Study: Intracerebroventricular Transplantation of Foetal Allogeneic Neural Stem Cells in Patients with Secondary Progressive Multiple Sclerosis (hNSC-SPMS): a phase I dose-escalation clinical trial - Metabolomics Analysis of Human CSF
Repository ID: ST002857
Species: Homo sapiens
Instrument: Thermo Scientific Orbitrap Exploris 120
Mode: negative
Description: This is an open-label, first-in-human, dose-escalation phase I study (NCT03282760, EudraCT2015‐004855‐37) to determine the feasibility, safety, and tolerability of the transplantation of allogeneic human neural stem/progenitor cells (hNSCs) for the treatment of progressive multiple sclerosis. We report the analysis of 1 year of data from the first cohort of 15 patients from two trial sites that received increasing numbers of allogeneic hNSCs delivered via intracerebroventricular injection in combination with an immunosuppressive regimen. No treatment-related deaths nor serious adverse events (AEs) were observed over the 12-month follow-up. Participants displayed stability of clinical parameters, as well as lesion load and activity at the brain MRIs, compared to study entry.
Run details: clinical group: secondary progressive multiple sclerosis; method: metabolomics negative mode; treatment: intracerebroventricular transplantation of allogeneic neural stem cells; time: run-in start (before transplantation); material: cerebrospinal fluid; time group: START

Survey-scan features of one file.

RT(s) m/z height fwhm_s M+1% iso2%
47 577.950 3.4e5 4 - -
47 603.928 3.4e5 4 - -
47 738.913 3.2e5 2 - -
47 662.908 2.8e5 5 - -
47 728.880 2.8e5 3 - -
47 524.968 2.7e5 3 - -
47 733.940 2.6e5 3 - -
47 657.918 2.6e5 4 - -
47 840.893 2.5e5 5 - -
47 810.883 2.4e5 4 - -
47 894.903 2.4e5 5 - -
47 641.942 2.1e5 2 - -
47 562.937 2.1e5 2 - -
47 650.909 1.8e5 4 - -
47 597.928 1.8e5 3 - -
47 686.909 1.7e5 2 - -
47 827.922 1.6e5 2 - -
47 130.944 1.6e5 3 - -
47 791.895 1.6e5 3 - -
47 806.899 1.4e5 2 - -
47 782.851 9.8e4 2 - -
47 666.942 1.0e6 5 - -
47 504.952 6.3e5 5 - -
47 623.923 3.4e5 3 - -
47 450.943 3.4e5 6 - -
47 570.941 3.3e5 4 - -
47 531.957 3.2e5 5 - -
47 264.016 3.1e5 6 - -
47 545.973 3.1e5 5 - -
47 397.975 3.0e5 5 - -
47 746.928 3.0e5 2 - -
47 664.925 3.0e5 4 - -
47 618.951 2.7e5 4 - -
47 758.890 2.6e5 4 - -
47 679.930 2.0e5 4 - -
47 714.865 2.0e5 4 - -
47 213.086 1.9e5 6 - -
47 676.906 1.9e5 2 - -
47 615.908 1.9e5 3 - -
47 528.932 1.7e5 2 - -
47 960.874 1.1e5 1 - -
47 690.903 5.7e5 4 - -
47 624.932 5.2e5 5 - -
47 563.934 3.1e5 4 - -
47 529.940 2.5e5 3 - -
47 582.922 2.5e5 3 - -
47 801.928 2.4e5 4 - -
47 544.946 2.3e5 4 - -
47 555.918 2.3e5 4 - -
47 796.867 2.2e5 4 - -
47 610.935 2.0e5 4 - -
47 521.925 1.9e5 3 - -
47 724.898 1.7e5 1 - -
47 671.933 1.7e5 4 - -
47 640.906 1.5e5 3 - -
47 716.880 1.4e5 2 - -
47 798.884 1.1e5 2 - -
48 534.941 3.0e5 6 - -
48 663.917 2.1e5 4 - -
48 676.887 1.6e5 5 - -
48 710.900 1.6e5 3 - -
48 436.928 1.4e5 2 - -
48 630.914 1.4e5 2 - -
48 514.917 1.3e5 2 - -
48 502.936 8.0e5 4 - -
48 608.900 4.0e5 3 - -
48 570.924 3.9e5 5 - -
48 577.932 2.8e5 5 - -
48 730.896 2.3e5 5 - -
48 646.877 2.1e5 4 - -
48 451.983 1.9e5 4 - -
48 600.913 1.8e5 4 - -
48 635.905 1.6e5 2 - -
48 437.968 1.2e5 1 - -
48 602.929 1.0e5 1 - -
48 422.949 5.0e5 6 - -
48 474.941 3.9e5 4 - -
48 542.929 3.5e5 4 - -
48 330.943 2.8e5 3 - -
48 466.954 2.6e5 5 - -
48 412.946 2.4e5 6 - -
48 580.905 2.3e5 4 - -
48 594.885 1.7e5 2 - -
48 572.918 1.6e5 1 - -
48 480.933 1.5e5 3 - -
48 532.926 1.4e5 4 - -
48 354.961 1.1e6 6 - -
48 300.953 6.8e5 6 - -
48 434.949 6.4e5 5 11 -
48 262.955 3.7e5 5 - -
48 526.897 3.7e5 2 - -
48 540.913 3.3e5 4 - -
48 344.958 2.7e5 5 - -
48 648.893 2.3e5 5 - -
48 452.938 2.2e5 5 - -
48 490.936 2.1e5 7 - -
48 632.862 2.1e5 2 - -
48 384.951 2.0e5 4 - -
48 670.838 1.8e5 2 - -
48 370.935 1.8e5 3 - -
48 566.890 1.7e5 3 - -
48 686.869 1.7e5 1 - -
48 408.933 1.6e5 2 - -
48 518.910 1.6e5 2 - -
48 94.981 1.5e5 4 - -
48 450.922 1.5e5 4 - -
48 672.854 1.5e5 2 - -
48 558.902 1.3e5 2 - -
48 145.098 1.2e5 2 - -
48 398.930 1.2e5 2 - -
48 504.894 1.1e5 1 - -
48 556.887 1.1e5 2 - -
48 173.009 9.4e4 2 - -
48 426.935 7.5e4 2 - -
48 618.846 7.4e4 2 - -
49 352.945 9.5e5 3 7 -
49 420.933 6.7e5 3 - -
49 460.925 5.1e5 2 - -
49 340.945 3.9e5 5 - -
49 406.917 3.4e5 2 - -
49 488.920 2.9e5 2 - -
49 248.939 2.4e5 5 - -
49 550.859 2.2e5 2 - -
49 446.910 2.2e5 2 - -
49 528.913 2.0e5 4 - -
49 522.863 2.0e5 2 - -
49 288.932 1.9e5 3 - -
49 604.867 1.7e5 3 - -
49 512.882 1.5e5 2 - -
49 474.884 1.4e5 2 - -
49 590.851 1.4e5 2 - -
49 474.905 1.3e5 1 - -
49 514.876 1.3e5 2 - -
49 656.823 1.3e5 2 - -
49 734.792 1.3e5 2 - -
49 552.874 1.2e5 1 - -
49 408.912 1.2e5 2 - -
49 144.975 1.1e5 4 - -
49 542.871 1.0e5 1 - -
49 490.915 1.0e5 2 - -
49 710.830 1.0e5 2 - -
49 566.832 9.5e4 2 - -
49 330.917 9.4e4 4 - -
49 686.812 8.2e4 2 - -
49 580.848 8.1e4 2 - -
49 422.891 7.9e4 2 - -
49 326.930 7.9e4 2 - -
49 762.787 7.9e4 1 - -
49 111.009 7.8e4 5 - -
49 190.955 1.3e6 3 - -
49 272.958 1.3e6 3 - -
49 218.950 6.5e5 6 - -
49 100.986 5.8e5 8 - -
49 392.938 5.5e5 3 - -
49 378.922 5.3e5 2 - -
49 258.942 4.1e5 2 - -
49 458.910 3.7e5 3 - -
49 444.894 3.7e5 2 - -
49 220.945 3.1e5 4 - -
49 564.874 2.7e5 3 - -
49 588.835 2.6e5 2 - -
49 612.796 2.6e5 2 - -
49 164.978 2.4e5 8 - -
49 498.902 2.4e5 3 - -
49 484.887 2.3e5 2 - -
49 120.032 2.2e5 28 - -
49 354.904 1.9e5 2 - -
49 324.914 1.9e5 3 - -
49 628.828 1.8e5 2 - -
49 206.929 1.7e5 4 - -
49 436.907 1.6e5 2 - -
49 364.907 1.6e5 1 - -
49 694.800 1.5e5 1 - -
49 718.761 1.3e5 2 - -
49 128.981 1.3e5 2 - -
49 734.735 1.2e5 1 - -
49 234.924 1.1e5 2 - -
49 394.896 1.1e5 2 - -
49 604.810 1.1e5 2 - -
49 824.725 1.1e5 2 - -
49 430.878 1.0e5 2 - -
49 145.062 9.8e4 5 - -
49 574.819 9.8e4 2 - -
49 628.771 9.3e4 2 - -
49 312.951 8.6e4 1 - -
49 750.767 8.3e4 2 - -
49 118.952 7.0e4 2 - -
49 270.942 1.1e6 3 4 -
49 338.930 7.7e5 3 6 -
49 256.927 5.8e5 3 - -
49 376.907 4.8e5 3 - -
49 416.899 3.8e5 2 - -
49 482.871 3.1e5 2 - -
49 286.916 2.4e5 3 - -
49 173.104 2.0e5 6 - -
49 302.948 1.9e5 4 - -
49 368.919 1.9e5 2 - -
49 402.884 1.7e5 2 - -
49 168.973 1.6e5 4 - -
49 546.825 1.6e5 2 - -
49 506.832 1.6e5 2 - -
49 440.860 1.4e5 2 - -
49 468.855 1.4e5 2 - -
49 652.789 1.2e5 2 - -
49 432.873 1.1e5 2 - -
49 312.893 9.9e4 2 - -
49 94.925 9.2e4 41 - -
49 316.927 9.0e4 2 - -
49 538.837 8.9e4 2 - -
49 138.999 8.8e4 2 - -
49 350.870 8.6e4 2 - -
49 450.897 8.1e4 3 - -
49 840.756 7.6e4 1 - -
49 522.806 6.9e4 1 - -
49 355.964 6.9e4 1 - -
50 162.960 1.1e6 3 - -
50 310.935 8.5e5 3 - -
50 228.932 7.9e5 3 - -
50 182.989 5.3e5 9 - -
50 296.919 4.4e5 3 - -
50 334.896 3.2e5 2 - -
50 244.963 2.8e5 4 - -
50 362.891 2.8e5 2 - -
50 400.868 2.7e5 2 - -
50 294.904 2.1e5 3 - -
50 328.901 2.0e5 3 - -
50 230.947 2.0e5 3 - -
50 244.906 1.9e5 3 - -
50 326.909 1.7e5 3 - -
50 304.940 1.5e5 4 - -
50 92.928 1.4e5 21 - -
50 344.932 1.4e5 2 - -
50 206.950 1.3e5 3 - -
50 178.934 1.3e5 5 - -
50 290.924 1.3e5 4 - -
50 248.914 1.2e5 3 - -
50 392.881 1.1e5 3 - -
50 368.893 1.1e5 3 - -
50 410.904 1.1e5 3 - -
50 396.888 1.0e5 2 - -
50 312.914 9.0e4 2 - -
50 508.848 8.7e4 2 - -
50 378.865 6.7e4 2 - -
50 540.830 6.5e4 2 - -
50 516.868 6.3e4 3 - -
50 188.939 3.4e5 3 - -
50 180.926 2.9e5 4 - -
50 268.924 2.6e5 3 - -
50 434.865 8.7e4 2 - -
50 264.926 7.4e4 4 - -
50 262.929 2.2e5 4 - -
50 224.934 1.1e5 4 - -
50 140.978 1.1e5 5 - -
50 246.898 9.8e4 3 - -
50 150.962 9.6e4 4 - -
50 182.923 8.2e4 4 - -
50 220.919 7.5e4 3 - -
50 156.965 6.6e4 6 - -
50 222.937 3.1e5 5 - -
50 208.921 1.5e5 6 - -
50 76.959 6.6e4 8 - -
51 74.962 1.8e5 10 - -
51 122.968 1.6e5 4 - -
51 184.968 6.7e4 4 - -
52 148.044 6.5e4 3 - -
53 180.067 9.5e5 1 9 -
53 248.054 1.1e5 1 - -
53 262.070 7.6e4 1 - -
53 202.049 6.7e4 1 - -
53 151.026 5.5e5 1 - -
53 243.062 5.3e5 1 8 -
53 279.039 2.3e5 1 - -
53 135.031 1.3e5 1 - -
54 136.892 1.6e5 16 - -
54 212.090 4.4e5 2 9 -
54 198.075 4.3e5 2 8 -
54 131.071 2.9e5 2 - -
54 170.080 2.8e5 2 - -
54 188.046 1.4e5 2 - -
54 252.083 9.5e4 2 - -
54 238.067 8.4e4 2 - -
54 91.022 9.1e4 6 - -
55 126.965 4.6e5 7 - -
55 267.073 6.3e4 2 - -
58 134.895 4.9e5 16 - -
58 194.906 3.8e5 15 - -
58 96.970 1.5e5 45 - -
62 267.074 7.6e4 2 - -
63 162.893 8.1e4 51 - -
63 126.965 4.4e5 10 - -
63 159.015 1.3e5 9 - -
64 98.025 1.3e5 19 - -
65 96.960 1.9e5 22 - -
65 109.041 6.7e4 11 - -
65 129.056 4.8e5 10 7 -
66 117.929 1.2e5 18 - -
69 117.004 8.2e4 18 - -
70 173.998 8.0e4 41 - -
70 269.013 3.1e5 21 - -
71 165.041 1.9e5 8 - -
71 176.981 9.6e4 9 - -
71 203.023 7.0e5 31 7 -
71 254.997 2.4e5 24 11 -
71 283.029 2.2e5 19 - -
71 287.011 1.6e5 19 - -
71 165.075 1.2e5 14 - -
71 162.965 9.8e4 21 13 -
71 329.022 1.3e5 18 - -
71 83.025 3.6e5 54 3 -
71 68.014 1.4e5 54 - -
72 343.037 7.9e4 17 - -
72 86.025 7.8e4 59 - -
72 164.072 1.0e6 14 - -
72 117.929 1.7e5 9 - -
73 161.013 6.8e4 24 - -
73 189.014 9.1e4 31 - -
73 174.955 8.1e4 37 - -
73 189.007 6.2e5 41 - -
73 159.015 4.7e5 29 14 -
73 222.977 1.5e5 32 - -
73 272.995 1.3e5 22 - -
73 301.027 1.2e5 16 - -
73 258.980 6.6e4 20 - -
74 188.011 5.4e5 37 - -
74 130.984 9.3e4 41 - -
75 144.999 3.0e5 33 - -
75 174.992 2.9e5 42 - -
75 202.029 2.5e5 21 - -
76 236.992 1.5e5 31 - -
77 117.929 1.6e5 25 - -
78 98.025 1.5e5 13 - -
78 315.006 1.2e5 21 - -
78 120.032 2.0e5 12 - -
80 115.051 7.0e4 55 - -
81 165.041 2.0e5 7 - -
83 98.025 1.4e5 5 - -
85 202.987 5.1e5 11 - -
85 126.965 4.3e5 15 - -
88 124.040 8.0e4 14 - -
93 98.025 1.3e5 11 - -
93 75.009 1.9e5 9 - -
94 165.041 1.8e5 10 - -
96 165.041 1.9e5 4 - -
96 102.957 1.2e5 11 - -
97 74.025 1.5e5 42 - -
98 102.957 1.1e5 1 - -
99 98.025 1.4e5 15 - -
100 92.928 1.1e5 6 - -
101 116.973 9.5e4 5 - -
101 84.991 1.1e5 25 - -
103 75.009 2.0e5 7 - -
104 165.041 1.9e5 6 - -
104 187.098 7.2e4 2 - -
105 221.958 1.3e5 33 - -
105 134.047 1.7e5 4 - -
105 188.013 1.6e5 4 - -
105 199.007 6.7e4 1 - -
105 240.982 1.4e5 10 12 -
105 302.066 7.9e4 1 - -
105 144.999 1.8e5 8 - -
105 177.968 1.7e5 29 - -
105 277.060 1.0e5 1 - -
105 241.083 9.8e4 1 - -
105 226.966 7.6e4 7 - -
105 109.041 7.1e4 5 - -
106 202.987 1.1e6 17 6 -
106 217.003 1.0e6 24 7 1
106 188.972 6.3e5 13 - -
106 158.979 4.3e5 41 4 21
106 220.960 1.3e5 45 - -
106 247.119 1.2e5 1 - -
106 270.975 6.6e4 10 - -
106 235.974 2.8e5 48 - -
106 174.956 2.1e5 7 - -
106 222.956 6.4e4 5 - -
106 146.966 1.0e5 12 - -
106 151.043 9.9e4 2 - -
107 234.976 4.2e5 48 - -
107 126.905 3.1e5 4 - -
107 236.971 1.7e5 49 - -
107 271.070 1.2e5 1 - -
107 85.030 1.9e5 1 - -
107 201.113 1.1e5 1 - -
107 375.166 8.2e4 1 - -
107 165.837 7.4e4 4 - -
107 163.840 6.6e4 4 - -
107 179.058 6.3e5 1 - -
107 261.134 2.5e5 1 - -
107 171.048 1.3e5 2 - -
107 119.947 9.0e4 18 - -
108 157.087 3.9e5 2 10 -
108 207.012 1.7e5 1 - -
108 167.020 6.7e5 1 - -
108 178.067 2.4e5 1 - -
108 213.026 1.6e5 1 - -
108 227.041 9.7e4 1 - -
108 149.010 7.7e4 1 - -
108 182.010 7.4e4 1 - -
108 168.989 8.8e5 1 - -
108 212.979 4.7e5 1 - -
